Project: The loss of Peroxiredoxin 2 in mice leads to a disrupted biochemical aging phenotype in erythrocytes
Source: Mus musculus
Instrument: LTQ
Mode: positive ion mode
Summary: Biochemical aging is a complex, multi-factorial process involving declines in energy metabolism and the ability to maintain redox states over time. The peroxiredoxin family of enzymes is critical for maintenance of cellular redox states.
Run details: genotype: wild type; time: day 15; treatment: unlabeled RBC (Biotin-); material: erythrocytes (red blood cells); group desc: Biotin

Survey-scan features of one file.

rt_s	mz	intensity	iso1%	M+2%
70	668.1	1.1e4	-	-
70	221.1	1.0e4	-	-
70	292.2	5.3e4	-	-
70	230.2	1.1e4	-	-
71	443.6	3.4e4	-	-
71	259.1	1.9e4	-	-
71	444.3	1.1e4	-	-
71	412.4	1.2e4	-	-
71	273.1	1.1e4	-	-
71	289.1	9.8e3	-	-
72	223.9	2.3e4	-	-
72	744.0	1.8e4	44	-
73	428.1	2.7e4	-	-
73	178.1	2.0e4	-	-
73	214.1	1.8e4	-	-
73	216.0	1.0e4	-	-
73	226.1	9.7e3	-	-
73	136.2	2.4e4	-	-
73	239.1	1.1e4	-	-
74	215.1	1.5e4	-	-
74	349.0	3.2e4	30	11
74	333.3	1.3e4	-	-
75	404.2	3.1e4	26	-
75	394.5	5.7e4	-	-
76	248.2	8.1e4	15	7
76	383.2	6.3e4	27	-
76	209.9	4.8e4	-	-
76	193.0	1.7e4	-	-
76	205.1	3.4e4	-	-
76	247.1	1.7e4	-	-
76	212.1	1.6e4	-	-
76	176.1	1.2e4	-	-
76	121.1	3.2e4	-	-
76	344.1	2.6e4	32	27
76	412.0	1.4e4	-	-
76	246.1	1.2e4	-	-
76	231.1	1.1e4	-	-
77	167.0	5.1e4	-	-
77	366.1	2.1e4	29	20
77	160.1	1.6e4	-	-
77	164.1	2.2e4	-	-
77	329.2	1.0e4	-	-
78	276.1	5.2e4	16	-
78	411.2	2.8e4	-	-
78	522.8	1.1e4	-	-
78	290.1	6.5e4	20	-
78	360.2	4.8e4	20	-
78	145.1	3.9e4	-	-
78	470.1	3.4e4	24	11
78	235.0	2.8e4	-	-
78	191.1	1.6e4	-	-
78	236.0	1.1e4	-	-
78	266.1	1.1e4	-	-
79	209.2	2.1e4	-	-
79	206.1	1.9e4	-	-
79	213.0	1.8e4	-	-
79	556.2	1.5e4	15	-
79	237.1	1.2e4	-	-
79	220.1	1.1e4	-	-
79	138.3	4.9e4	-	-
79	336.1	1.8e4	-	-
79	259.0	1.6e4	-	-
79	142.2	1.2e4	-	-
79	248.2	2.6e4	-	-
79	274.1	2.0e4	-	-
79	424.2	1.8e4	-	-
79	190.1	1.7e4	-	-
80	241.2	4.0e4	-	-
80	234.1	2.9e4	-	-
80	424.1	2.1e4	-	-
80	162.1	1.8e4	-	-
80	410.3	1.2e4	-	-
80	218.1	9.9e3	-	-
80	276.2	3.9e4	-	-
80	385.2	2.5e4	-	-
80	262.2	2.0e4	-	-
80	425.2	1.1e4	-	-
81	292.0	4.8e4	26	-
81	333.5	2.4e4	-	-
81	399.2	1.8e4	-	-
81	632.0	1.6e4	-	-
81	393.0	1.4e4	-	-
81	409.4	1.4e4	-	-
81	710.6	1.2e4	-	-
81	386.2	1.2e4	-	-
81	371.0	8.2e4	-	-
81	355.1	5.7e4	-	-
81	579.9	5.7e4	37	-
81	366.0	5.1e4	13	-
81	372.0	4.4e4	-	-
81	503.9	3.9e4	32	-
81	400.2	3.8e4	-	-
81	639.7	2.7e4	-	-
81	336.8	2.6e4	-	-
81	374.0	2.0e4	-	-
81	207.1	2.0e4	-	-
81	381.9	2.0e4	-	-
81	419.8	2.0e4	-	-
81	365.3	1.6e4	-	-
81	311.2	1.4e4	-	-
81	667.1	1.1e4	-	-
81	403.3	1.0e4	-	-
81	340.1	9.8e3	-	-
81	320.0	3.4e4	-	-
81	370.4	2.6e4	-	-
81	401.3	2.2e4	-	-
81	311.8	1.6e4	-	-
81	354.3	1.6e4	-	-
81	321.2	1.5e4	-	-
81	242.2	1.1e4	-	-
81	339.2	1.1e4	-	-
81	651.3	1.0e4	22	-
82	359.4	6.5e4	-	-
82	544.2	4.2e4	-	-
82	335.3	1.1e4	-	-
82	288.1	1.1e4	-	-
83	266.0	1.3e4	-	-
83	545.2	2.9e4	36	-
83	230.2	1.2e4	-	-
83	380.1	1.0e4	-	-
84	388.1	5.6e4	-	-
84	262.1	3.4e4	24	-
84	213.1	1.3e4	-	-
84	775.2	1.2e4	-	-
84	216.2	1.1e4	-	-
84	328.2	1.1e4	-	-
84	164.0	4.0e4	-	-
84	141.2	1.6e4	-	-
84	172.2	1.5e4	-	-
84	238.1	5.1e4	-	-
84	226.1	1.9e4	-	-
84	239.1	1.7e4	-	-
84	122.2	1.0e4	-	-
85	119.1	1.9e4	-	-
85	206.1	1.2e4	-	-
86	366.1	1.4e4	-	-
86	221.1	9.9e3	-	-
86	322.1	8.5e4	24	-
86	205.1	3.1e4	-	-
86	165.0	1.9e4	-	-
86	228.1	1.0e4	-	-
87	411.6	2.3e4	-	-
87	365.1	1.9e4	-	-
87	224.0	1.9e4	-	-
87	233.3	1.5e4	-	-
87	329.9	1.4e4	-	-
88	121.1	4.1e4	-	-
88	409.1	1.6e4	-	-
88	178.1	1.9e4	-	-
89	177.1	3.6e4	-	-
90	248.0	1.1e4	-	-
90	412.8	2.2e4	-	-
90	325.3	1.9e4	-	-
90	321.0	1.4e4	-	-
90	303.0	1.3e4	-	-
90	285.1	1.1e4	-	-
90	447.1	1.1e4	22	-
90	291.1	1.1e4	-	-
90	589.7	1.0e4	-	-
91	157.2	5.8e4	-	-
91	323.6	1.8e4	-	-
91	356.9	1.7e4	-	-
91	524.9	1.3e4	-	-
91	369.3	1.3e4	-	-
91	351.1	1.2e4	-	-
91	445.0	1.1e4	30	-
91	229.2	2.3e4	-	-
91	283.2	1.6e4	-	-
91	701.1	1.0e4	-	-
91	368.0	1.0e4	-	-
91	266.0	2.2e4	-	-
91	267.0	1.2e4	-	-
91	286.1	9.9e3	-	-
91	304.9	9.8e3	-	-
92	262.2	8.2e4	17	-
92	233.4	1.2e4	-	-
92	259.2	9.7e3	-	-
93	127.2	2.5e4	-	-
93	329.9	1.5e4	-	-
93	125.2	1.2e4	-	-
93	261.1	1.2e4	-	-
94	122.2	1.3e4	-	-
95	153.1	3.5e4	-	-
96	204.1	2.6e4	-	-
97	226.1	2.2e4	-	-
98	221.1	1.2e4	-	-
98	383.6	1.0e4	-	-
98	323.3	5.8e4	-	-
98	645.2	2.5e4	24	16
99	187.1	6.4e4	-	-
99	336.9	4.0e4	19	14
99	165.0	2.8e4	-	-
99	302.2	1.0e4	-	-
100	352.1	1.3e4	-	-
100	100.1	8.1e4	-	-
101	124.1	7.5e4	-	-
101	411.7	2.7e4	31	10
101	160.1	1.6e4	-	-
101	278.3	1.1e4	-	-
101	351.1	1.1e4	-	-
